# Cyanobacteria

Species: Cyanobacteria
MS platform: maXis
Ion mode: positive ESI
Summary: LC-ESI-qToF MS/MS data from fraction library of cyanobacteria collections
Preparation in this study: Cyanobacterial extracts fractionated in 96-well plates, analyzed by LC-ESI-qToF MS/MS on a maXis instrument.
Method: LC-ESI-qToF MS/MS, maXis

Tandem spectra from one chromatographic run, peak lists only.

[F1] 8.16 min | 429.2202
429.218 100
427.243 13
136.931 7
210.966 7
405.770 6
193.080 6
122.058 5
227.071 5
233.102 5
348.156 5
154.978 5
284.009 5
399.239 4
427.014 4
228.971 4
427.306 4
329.235 4
311.296 4
215.968 3
232.167 3
265.057 3
319.178 3

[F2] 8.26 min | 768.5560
617.550 100
618.553 34
195.001 17
265.251 13
353.304 12
226.953 10
266.254 9
631.562 8
619.558 7
634.909 6
164.007 6
498.904 6
362.938 6
561.901 6
702.515 6
358.879 6
601.808 5
615.297 5
111.118 5
717.398 5
768.549 5
293.746 5

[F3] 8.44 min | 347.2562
347.254 100
152.169 8
151.074 7
345.236 7
345.152 6
345.202 4

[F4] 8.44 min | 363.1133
363.112 100
235.134 12
270.073 10
226.955 7
271.088 6
263.246 6
336.111 5
298.053 5
183.213 4
286.318 4
185.055 4
220.248 4
158.961 3
301.214 3
304.178 3
323.122 3
360.072 3
361.198 3
244.076 3
338.324 3
335.118 3
323.196 2

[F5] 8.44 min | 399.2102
399.211 100
358.827 8
263.120 5
361.205 5
396.275 5
397.313 5
191.100 5
353.277 5
305.871 4
299.342 4
397.250 4

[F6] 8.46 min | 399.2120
399.211 100
156.135 2
397.242 2
165.985 1
246.068 1
193.996 1
150.083 1
364.359 1
286.318 1
326.404 1
357.749 1
391.909 1
135.064 1
370.986 1
359.170 1
324.250 1
147.077 1
210.809 1
321.204 1
108.908 1
302.141 1
210.093 1

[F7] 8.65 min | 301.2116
301.211 100
258.252 27
257.245 21
276.259 11
129.053 6
138.139 6
257.205 6
103.076 6
105.080 6
156.147 6
113.057 5
219.113 5
222.228 5
240.244 4
247.166 4
259.158 4
99.081 4
259.259 4
299.215 4
239.235 4

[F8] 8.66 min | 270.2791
270.279 100
209.163 6
162.054 6
169.120 5
169.097 5
194.013 5
227.042 5
54.061 4
251.234 4
135.055 4
250.764 4
253.073 4
175.159 4
194.157 4
223.205 4
158.961 4

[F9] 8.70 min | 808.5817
808.583 100
146.981 33
625.517 15
551.432 15
603.532 11
604.542 9
626.519 9
749.512 7
505.349 6
331.221 6
605.544 6
313.204 6
147.983 6
295.199 4
349.246 4
467.253 4
265.248 4
395.318 4
273.137 4
95.085 4
361.740 4
339.175 4

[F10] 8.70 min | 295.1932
257.247 100
160.132 23
239.235 17
275.255 15
123.116 9
121.104 8
137.137 7
145.122 7
158.960 6
175.114 6
185.150 6
142.124 6
161.138 6
257.033 6
107.084 6
251.086 6
215.210 6
97.098 6
56.991 5
103.076 5
131.107 5
193.155 5

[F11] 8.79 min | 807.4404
807.440 100
318.110 20
146.981 18
603.534 15
398.227 15
288.122 14
366.239 14
467.250 11
464.190 11
219.097 10
625.523 9
368.197 9
369.198 9
465.186 8
235.100 7
202.125 7
338.233 7
220.068 7
671.862 7
215.031 7
433.177 7
657.619 7

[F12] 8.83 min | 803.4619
413.226 100
414.229 25
415.221 10
416.223 5

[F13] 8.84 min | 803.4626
413.226 100
414.229 44
603.529 12
292.105 8
340.359 8
368.202 8
416.232 8
196.015 8
146.981 8
546.733 8
135.115 7
382.840 7
599.191 7
328.230 7
339.145 7
432.191 7
566.876 7
663.829 7
234.186 7
417.256 7
417.296 7
617.539 7

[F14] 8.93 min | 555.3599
555.357 100
366.237 8
174.084 6
173.176 5
210.089 4
175.094 4
553.394 4
268.144 4
344.263 4
552.342 4
368.824 4
136.077 3
188.102 3
318.131 3
553.247 3
553.448 3
184.887 3
523.008 3
226.952 3
326.199 3
220.079 3
553.345 3

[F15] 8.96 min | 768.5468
617.547 100
618.551 28
265.251 16
226.948 9
135.114 8
631.561 7
266.293 6
768.550 6
137.138 6
619.542 6
110.109 6
765.479 6
195.001 6
111.116 5
121.099 5
221.223 5
151.154 5
413.277 5
627.546 5
357.158 5
177.161 5
336.245 5

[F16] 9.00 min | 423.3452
423.342 100
288.917 13
331.221 11
405.768 10
136.927 10
413.240 8
271.983 7
203.137 7
327.227 7
406.284 7
367.453 7
121.064 6
123.114 6
310.128 6
392.086 6
181.025 6
295.194 6
135.055 6
168.931 6
414.779 6
313.205 6
421.236 5

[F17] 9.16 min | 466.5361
466.533 100
242.284 12
365.316 9
322.207 8
135.071 7
151.076 7
424.001 7
353.943 7
385.227 7
463.765 7
214.987 7
412.769 6
405.278 6
410.232 6
419.180 6
464.288 6
464.331 6
385.671 6
460.160 6
267.177 5

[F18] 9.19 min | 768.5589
617.550 100
618.550 36
226.948 12
768.550 12
265.252 11
430.900 8
261.257 8
634.884 6
765.506 6
165.166 6
741.930 5
339.302 5
123.115 5
369.210 5
174.937 5
279.275 5
266.255 4
618.649 4
95.084 4
177.081 4
189.162 4
163.152 4

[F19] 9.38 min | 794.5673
794.566 100
617.543 37
195.003 32
639.526 21
618.554 16
603.537 10
459.248 10
184.080 10
176.994 8
178.024 8
265.251 7
619.556 7
455.254 7
738.526 7
790.534 6
640.534 6
198.971 6
345.114 6
227.960 6
441.230 5
536.787 5
737.511 5

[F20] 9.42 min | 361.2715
361.271 100
226.945 20
149.028 13
158.967 10
359.196 8
290.919 7
319.936 7
181.121 7
267.265 7
303.110 7
122.107 6
303.141 6
256.254 6
357.802 6
359.121 6

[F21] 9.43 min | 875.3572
469.144 100
156.137 94
471.141 92
470.145 50
423.153 49
425.154 38
424.151 25
875.360 23
472.144 22
443.164 21
226.948 16
466.533 13
473.198 11
810.410 11
441.163 10
471.096 10
473.139 10
172.115 9
430.211 9
466.218 9
386.394 8
55.934 8

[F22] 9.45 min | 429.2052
429.204 100
218.103 84
172.115 16
219.106 13
220.098 11
116.052 9
226.952 5
228.974 5
173.121 4

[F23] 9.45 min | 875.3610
469.143 100
471.142 93
156.139 75
470.144 35
423.157 35
441.163 22
424.156 18
875.349 16
472.142 15
425.150 13
466.531 12
157.142 11
218.099 9
172.116 7
467.534 6
154.127 6
816.705 6
474.140 6
749.556 6
603.519 5
192.920 5
524.129 5

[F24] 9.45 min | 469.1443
156.138 100
466.535 92
467.540 43
423.156 39
157.143 32
425.149 30
424.160 17
443.156 12
469.138 12
425.191 11
412.792 8
467.317 8
429.254 8
243.131 8
431.368 8
466.315 8
435.532 7
403.178 7
354.108 7
138.949 7
442.161 7
467.274 7

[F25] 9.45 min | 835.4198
429.203 100
218.101 70
430.203 19
431.202 18
226.952 18
219.107 9
195.000 9
566.888 6
808.015 6
220.095 6
634.884 5
116.066 5
158.963 5
77.974 5
430.364 5
565.729 5
429.370 5
681.801 4
114.028 4
135.052 4
291.255 4
314.157 4

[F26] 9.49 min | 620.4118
620.407 100
366.250 17
618.453 15
144.079 11
617.925 11
617.457 10
502.382 9
226.951 9
188.105 8
213.107 8
488.792 8
585.879 7
361.160 7
270.181 7
242.099 7
263.130 6
288.920 6
149.131 6
522.572 6
617.161 6

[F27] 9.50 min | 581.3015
291.112 100
292.116 24
581.299 14
158.965 10
306.892 8
152.054 7
572.437 6
325.068 6
374.899 6
578.868 6
384.145 6
293.120 6
295.164 6
162.061 6
323.889 6
513.180 6
318.118 6
186.058 5
291.164 5
222.145 5
579.524 5
493.528 5

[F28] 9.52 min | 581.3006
291.112 100
581.300 31
292.119 23
186.051 11
187.069 6
242.957 6
308.878 6
376.017 5
561.274 5
228.239 5
292.268 5
294.936 5
480.549 5
322.015 5
425.186 5
427.257 5
451.168 5
520.509 5
248.102 4
293.968 4
482.232 4
533.491 4

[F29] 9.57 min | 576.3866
576.387 100
573.388 14
371.163 12
226.952 10
573.914 9
479.330 9
489.817 8
133.085 7
314.746 7
436.857 7
540.324 7
117.086 7
239.230 7
443.914 7
511.122 7
574.402 6

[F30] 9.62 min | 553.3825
553.389 100
550.621 18
543.897 15
509.355 14
462.991 13
537.853 13
311.158 13
231.198 12
486.886 12
521.358 12
536.617 12
484.319 12
544.394 12
481.367 11
543.377 11
508.973 11
197.244 10
294.928 10
353.936 10
360.873 10
195.112 10
199.093 10

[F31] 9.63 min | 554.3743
554.370 100
509.354 31
537.389 16
551.354 13
406.954 10
527.986 10
470.367 10
459.239 9
207.096 8
539.497 8
288.923 8
551.839 8
282.891 8
543.888 8
552.393 8
221.131 7
334.681 7
359.260 7
552.470 7
226.952 7
544.357 7
425.823 7

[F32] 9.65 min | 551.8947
525.738 100
519.329 75
276.150 71
544.380 67
144.074 65
543.378 65
529.844 63
526.281 61
550.367 61
135.115 60
357.659 60
412.776 60
457.335 60
472.169 59
539.548 59
548.613 59
416.341 56
422.290 56
550.260 56
117.958 55
226.945 55
424.305 55

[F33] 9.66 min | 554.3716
554.370 100
504.343 9
473.376 8
357.204 8
552.356 8
518.316 8
524.343 7
551.521 7
433.296 7
552.400 7
359.253 6
544.364 6
125.002 6
168.066 6
428.320 6
541.510 6
544.877 6
226.948 6
411.031 6
425.650 6
322.213 6
536.990 6

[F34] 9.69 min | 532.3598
532.356 100
513.385 47
529.383 41
393.299 28
530.384 22
514.399 21
293.209 20
364.301 16
166.075 14
333.207 14
221.187 13
330.234 13
232.125 13
349.267 13
408.795 12
521.365 12
295.225 12
512.391 12
445.336 11
454.390 11
137.093 11
483.341 11

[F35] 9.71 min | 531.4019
443.309 100
513.389 83
531.407 81
363.285 74
529.376 71
393.299 59
465.209 53
490.235 52
221.185 49
515.389 45
207.111 40
486.137 40
521.362 40
115.112 39
277.189 39
293.212 39
179.097 38
379.294 38
172.114 36
281.196 36
522.881 36
291.221 35

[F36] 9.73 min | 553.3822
553.377 100
551.833 15
413.281 12
469.323 11
551.324 11
249.181 10
412.779 10
528.978 10
487.815 9
539.997 9
551.403 9
174.165 9
390.268 8
429.318 8
539.501 8
209.082 8
230.929 7
347.251 7
537.992 7
485.177 7
540.491 7
551.617 7

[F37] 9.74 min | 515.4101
515.405 100
513.389 29
242.927 12
315.166 11
507.547 9
299.198 9
199.203 9
512.783 9
111.118 9
405.783 9
158.990 8
510.861 8
511.365 8
425.223 7
374.217 7
513.578 7
286.012 7
301.187 7
511.855 7
362.382 6

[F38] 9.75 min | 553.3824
553.380 100
389.266 33
551.634 18
551.378 16
429.296 13
534.558 13
390.319 11
543.371 11
537.488 10
159.085 10
231.097 10
277.183 10
551.034 10
231.128 9
299.318 9
536.999 9
237.173 8
340.873 8
425.325 8
507.331 8
528.995 8
529.486 8

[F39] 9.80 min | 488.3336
488.332 100
222.148 10
314.767 9
486.330 9
293.221 9
449.799 9
359.177 8
367.846 8
351.704 8
483.167 7
486.500 7
351.189 7
388.293 7
486.263 7
485.856 7
426.184 7
439.134 7
147.998 7
425.178 7
485.791 7
275.200 6
485.282 6

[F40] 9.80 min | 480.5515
480.549 100
226.954 15
199.023 9
256.254 9
139.015 8
406.882 8
162.999 8
270.325 8
242.281 8
447.072 8
213.217 7
223.059 7
265.121 7
345.192 7
413.180 7
215.089 6
413.263 5

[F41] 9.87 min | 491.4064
491.408 100
242.282 40
488.333 30
293.204 30
270.312 29
455.298 21
337.183 19
453.301 19
341.255 18
367.148 16
418.443 16
453.790 16
477.693 16
489.799 16
214.229 16
285.847 15
352.802 15
265.076 14
288.913 14
472.809 14
415.282 14
489.293 14

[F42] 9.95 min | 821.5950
821.592 100
198.975 41
819.513 32
226.953 24
463.209 15
477.233 14
655.528 12
398.819 12
158.995 11
200.962 10
242.920 10
537.249 10
573.023 9
495.241 9
448.189 9
492.874 9
688.270 8
804.502 8
184.093 8
430.897 8
818.618 8
181.996 8

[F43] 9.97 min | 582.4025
582.402 100
186.127 9
242.927 9
158.959 8
172.112 8
218.109 8
283.256 8
442.875 8
176.106 8
580.406 8
447.940 8
579.385 8
431.190 7
445.892 7
282.332 7
226.953 7
276.849 7
362.911 7
389.185 7
173.118 7
254.290 7
444.862 7

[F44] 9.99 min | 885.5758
495.299 100
494.565 38
413.265 30
496.301 24
495.569 16
414.268 8
497.305 6

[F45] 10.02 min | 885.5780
495.298 100
494.564 92
495.567 39
413.265 26
496.302 22
414.267 10
817.556 10
819.502 9
198.978 7
816.534 7
301.144 5
497.301 5
362.929 5
498.302 5
496.576 5
415.276 5

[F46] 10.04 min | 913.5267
413.266 100
523.245 32
414.267 25
525.244 22
451.292 13
522.596 10
301.140 9
524.246 7
527.243 7
489.266 6
453.286 5
415.273 5
523.594 4

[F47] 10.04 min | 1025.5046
523.248 100
525.244 94
487.272 68
489.268 45
451.293 36
526.249 27
524.251 24
527.243 22
488.274 14
453.290 13
490.272 12
452.295 11
491.263 9
528.243 7
267.092 7
454.293 5

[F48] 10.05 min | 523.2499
523.247 100
487.272 77
489.269 52
488.276 25
451.294 17
490.272 13
413.260 6
453.287 6
267.093 6
269.089 5
520.570 5
456.833 5
253.094 4
491.259 4
429.790 4
152.987 4
452.296 4
213.105 3
417.072 3
509.777 3
233.084 3
321.857 3

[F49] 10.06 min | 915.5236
413.266 100
414.268 27
523.249 22
525.243 21
451.299 11
415.270 8
301.138 7
453.290 6
526.244 6
487.261 6
454.293 5
490.281 5
527.245 4
109.105 4
488.273 4

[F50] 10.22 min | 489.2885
489.287 100
453.308 60
455.308 23
454.311 19
172.114 8
456.312 7
257.106 5
293.207 5
233.127 5
161.129 4
487.359 4
486.514 4
406.793 4
459.315 4
248.211 4
307.069 3
422.208 3
147.984 3
355.899 3
472.920 3
216.920 3
452.322 3

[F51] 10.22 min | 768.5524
617.548 100
618.553 43
226.950 30
195.002 29
768.544 22
265.251 21
566.885 19
109.099 14
430.917 14
135.118 12
362.932 11
288.917 11
605.547 11
765.521 10
766.541 10
479.364 9
764.996 9
158.960 9
120.968 9
247.249 9
766.494 9
645.538 8

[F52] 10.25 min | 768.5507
617.547 100
226.953 48
498.898 29
768.558 22
95.085 22
362.928 20
618.553 19
195.003 16
261.258 16
135.116 15
158.964 15
265.251 14
617.607 12
605.541 10
430.912 9
499.904 9
765.501 9
226.980 8
617.881 8
430.838 8
692.848 8
725.504 8

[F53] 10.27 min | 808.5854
808.580 100
146.983 23
625.516 19
226.954 14
477.684 11
163.014 11
288.950 11
362.924 11
805.414 10
603.556 9
207.998 9
467.239 9
165.158 9
545.363 9
156.112 9
135.117 8
604.533 8
676.789 8
198.975 8
626.522 8
126.130 8
147.022 8

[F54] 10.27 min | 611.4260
611.419 100
226.952 30
291.227 30
356.076 27
346.796 26
595.380 26
506.556 24
472.904 23
249.133 23
472.808 23
336.927 22
235.136 22
269.184 22
362.918 21
609.376 21
310.885 21
553.367 21
576.370 21
200.956 20
442.862 19
600.937 17

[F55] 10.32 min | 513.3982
510.845 100
226.952 80
149.092 76
511.400 73
428.738 67
175.029 64
227.956 64
107.963 61
170.962 59
511.315 59
510.307 56
481.781 55
490.274 55
233.865 53
511.809 53
430.062 51
413.273 49
510.352 49
315.187 48
453.774 41

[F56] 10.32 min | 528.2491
525.245 100
489.267 62
526.249 49
490.273 39
451.292 29
487.273 28
491.266 24
453.292 20
488.272 11
226.956 10
269.087 10
528.247 9
291.073 7
492.264 6
291.126 6
452.291 5
515.742 5
289.073 4
255.089 4
455.298 4

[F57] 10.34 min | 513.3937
513.390 100
226.951 13
511.306 12
510.587 11
413.264 10
510.850 9
242.929 8
428.313 7
468.801 7
320.683 7
181.198 7
231.113 7
311.162 7
158.967 6
243.940 6
306.709 6
125.131 6
316.205 6
451.154 6
511.822 6
318.953 6
337.047 6

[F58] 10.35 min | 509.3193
509.314 100
414.774 9
405.333 8
216.893 7
507.559 7
184.892 7
226.948 7
443.716 7
392.346 6
439.151 6
490.547 6
506.572 6
371.162 6
507.305 6
259.119 6
308.881 6
374.886 6
254.287 6
369.194 6
119.089 5
364.795 5
471.791 5

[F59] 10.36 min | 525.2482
522.597 100
525.246 48
523.599 45
487.271 41
523.248 39
489.269 32
488.279 17
451.295 14
491.264 8
490.271 6
267.089 5

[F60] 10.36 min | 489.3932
489.391 100
291.197 25
419.183 9
468.461 9
181.019 8
270.314 7
428.178 7
487.407 7
219.103 7
319.142 7
383.154 7
487.300 7
236.921 7
487.338 7
211.051 6
205.192 6
375.214 6
417.327 6
172.117 6
487.256 6
487.498 6
226.957 5
